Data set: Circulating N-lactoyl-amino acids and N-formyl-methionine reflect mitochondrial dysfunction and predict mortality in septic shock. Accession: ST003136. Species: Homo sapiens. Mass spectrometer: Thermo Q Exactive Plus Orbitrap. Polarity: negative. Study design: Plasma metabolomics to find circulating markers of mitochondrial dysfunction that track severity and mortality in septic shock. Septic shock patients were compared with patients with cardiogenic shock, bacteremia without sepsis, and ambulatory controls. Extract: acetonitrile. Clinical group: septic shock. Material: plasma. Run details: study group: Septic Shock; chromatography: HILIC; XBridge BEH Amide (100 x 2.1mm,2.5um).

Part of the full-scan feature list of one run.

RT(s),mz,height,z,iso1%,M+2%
316,145.014,9.2e5,-,-,-
316,207.956,6.9e5,-,-,-
316,256.991,6.5e5,-,-,-
316,284.145,5.8e5,-,-,-
316,271.006,3.6e5,-,-,-
316,413.107,3.1e5,-,-,-
316,158.082,2.8e5,-,-,-
316,469.135,2.7e5,-,-,-
316,172.025,2.3e5,-,-,-
316,369.121,2.1e5,-,-,-
316,117.929,1.9e5,-,-,-
316,285.134,1.3e5,-,-,-
316,99.020,1.1e5,-,-,-
316,100.004,1.1e5,-,-,-
316,112.040,1.0e5,-,-,-
316,329.088,1.0e5,-,-,-
316,226.039,8.4e4,-,-,-
317,116.929,1.3e6,-,-,-
317,573.276,1.0e6,-,-,-
317,245.043,7.9e5,-,-,-
317,225.088,6.6e5,-,-,-
317,124.015,6.3e5,-,-,-
317,241.012,5.6e5,-,-,-
317,96.021,5.3e5,-,-,-
317,435.139,5.1e5,-,-,-
317,353.105,4.2e5,-,-,-
317,435.224,4.0e5,-,-,-
317,549.155,4.0e5,-,-,-
317,200.986,3.9e5,-,-,-
317,187.098,3.8e5,-,-,-
317,183.029,3.6e5,-,-,-
317,96.960,3.2e5,-,-,-
317,181.000,1.8e5,-,-,-
317,213.077,1.7e5,-,-,-
317,115.076,1.4e5,-,-,-
317,179.028,1.3e5,-,-,-
317,112.999,1.1e5,-,-,-
317,138.020,8.9e4,-,-,-
318,249.024,1.3e6,-,-,-
318,183.066,6.4e5,-,-,-
318,266.946,5.8e5,-,-,-
318,278.981,4.2e5,-,-,-
318,386.060,3.9e5,-,-,-
318,305.081,3.8e5,-,-,-
318,185.045,3.4e5,-,-,-
318,189.003,3.2e5,-,-,-
318,204.034,2.6e5,-,-,-
318,312.059,2.3e5,-,-,-
318,285.002,2.0e5,-,-,-
318,244.083,1.5e5,-,-,-
318,95.025,1.4e5,-,-,-
318,195.051,1.1e5,-,-,-
319,322.083,1.1e6,-,-,-
319,279.053,1.1e6,-,-,-
319,353.089,6.2e5,-,-,-
319,324.094,5.9e5,1,25,-
319,103.004,4.9e5,-,-,-
319,328.103,4.7e5,-,-,-
319,246.098,3.7e5,-,-,-
319,139.015,3.3e5,-,-,-
319,97.041,2.4e5,-,-,-
319,359.110,2.3e5,-,-,-
319,352.093,2.0e5,-,-,-
319,430.050,2.0e5,-,-,-
319,293.114,2.0e5,-,-,-
319,294.065,1.9e5,-,-,-
319,503.143,1.7e5,-,-,-
319,206.067,1.6e5,-,-,-
319,509.163,1.5e5,-,-,-
319,377.109,1.3e5,-,-,-
319,255.088,1.2e5,-,-,-
319,283.030,1.2e5,-,-,-
319,134.895,1.2e5,-,-,-
319,357.050,1.1e5,-,-,-
319,236.971,6.7e4,-,-,-
320,529.168,7.9e5,-,-,-
320,193.035,4.6e5,-,-,-
320,250.039,3.3e5,-,-,-
320,415.184,3.2e5,-,-,-
320,266.070,2.7e5,-,-,-
320,191.020,2.5e5,-,-,-
320,93.035,2.2e5,-,-,-
320,239.004,2.0e5,-,-,-
320,181.014,1.6e5,-,-,-
320,419.068,1.4e5,-,-,-
320,283.264,9.5e4,-,-,-
320,88.988,9.5e4,-,-,-
320,156.012,6.5e4,-,-,-
322,307.071,1.2e6,-,-,-
322,343.115,1.1e6,-,-,-
322,264.055,1.1e6,-,-,-
322,509.049,1.0e6,1,20,-
322,160.062,9.5e5,-,-,-
322,280.083,7.9e5,-,-,-
322,251.077,7.3e5,-,-,-
322,253.093,5.4e5,-,-,-
322,219.051,5.0e5,-,-,-
322,159.077,3.0e5,-,-,-
322,285.083,1.7e5,-,-,-
322,289.050,1.6e5,-,-,-
